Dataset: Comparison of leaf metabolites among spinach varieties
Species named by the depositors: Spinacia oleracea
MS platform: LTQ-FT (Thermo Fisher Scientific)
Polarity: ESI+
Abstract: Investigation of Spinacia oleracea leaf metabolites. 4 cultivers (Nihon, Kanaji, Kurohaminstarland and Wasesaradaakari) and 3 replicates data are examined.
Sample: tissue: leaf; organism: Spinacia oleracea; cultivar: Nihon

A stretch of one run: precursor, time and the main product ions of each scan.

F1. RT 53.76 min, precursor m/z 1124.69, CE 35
(995.73,6)
(1066.49,100)
(1096.66,4)
(1106.57,25)

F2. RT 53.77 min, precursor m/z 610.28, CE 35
(195.10,17)
(196.21,5)
(236.21,7)
(365.24,11)
(366.22,14)
(368.20,7)
(369.18,11)
(397.22,65)
(398.28,100)
(436.23,11)
(437.19,13)
(448.20,80)
(449.23,100)
(577.21,10)
(578.24,39)
(592.25,4)

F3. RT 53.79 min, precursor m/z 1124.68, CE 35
(995.55,6)
(1066.54,100)
(1106.61,24)

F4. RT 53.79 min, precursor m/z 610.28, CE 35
(195.13,19)
(196.20,5)
(236.20,7)
(237.20,4)
(365.24,6)
(366.22,13)
(368.34,8)
(369.32,10)
(397.27,46)
(398.21,87)
(436.26,13)
(437.22,10)
(448.25,55)
(449.22,100)
(561.12,5)
(578.17,46)

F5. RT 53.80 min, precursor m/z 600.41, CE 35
(207.41,11)
(221.15,49)
(222.15,27)
(299.32,13)
(359.25,10)
(387.61,13)
(391.42,13)
(392.30,11)
(419.18,13)
(420.29,16)
(432.26,15)
(506.68,11)
(507.43,35)
(508.44,85)
(542.37,10)
(564.37,17)
(581.38,25)
(582.40,100)

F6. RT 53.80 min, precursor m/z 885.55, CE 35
(547.31,56)
(607.20,100)
(857.53,20)

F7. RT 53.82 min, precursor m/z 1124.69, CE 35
(995.57,7)
(1038.57,6)
(1065.99,17)
(1066.64,100)
(1096.68,5)
(1106.60,31)

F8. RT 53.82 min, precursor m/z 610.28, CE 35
(195.15,18)
(196.13,5)
(236.12,8)
(365.20,11)
(366.22,14)
(368.24,11)
(369.27,7)
(397.25,58)
(398.21,87)
(436.23,14)
(437.17,12)
(448.19,83)
(449.25,100)
(577.23,10)
(578.25,31)
(592.24,5)
(593.28,5)

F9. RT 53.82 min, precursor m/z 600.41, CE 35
(221.17,35)
(222.19,21)
(261.23,12)
(352.28,13)
(378.25,11)
(388.29,12)
(391.24,13)
(392.23,17)
(419.29,17)
(420.41,17)
(431.39,13)
(507.28,19)
(508.29,94)
(542.40,13)
(544.32,13)
(564.28,20)
(581.32,22)
(582.33,100)

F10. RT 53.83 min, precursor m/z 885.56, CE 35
(547.27,54)
(579.21,5)
(607.18,100)
(857.56,19)

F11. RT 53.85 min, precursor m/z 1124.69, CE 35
(995.62,7)
(1066.52,100)
(1106.61,23)

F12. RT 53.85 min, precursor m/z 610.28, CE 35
(195.12,11)
(196.17,4)
(236.23,5)
(237.29,5)
(365.30,7)
(366.24,10)
(368.24,5)
(369.25,10)
(397.26,39)
(398.30,83)
(435.42,4)
(436.51,6)
(437.22,12)
(448.25,43)
(449.17,100)
(577.57,5)
(578.26,27)
(593.23,4)
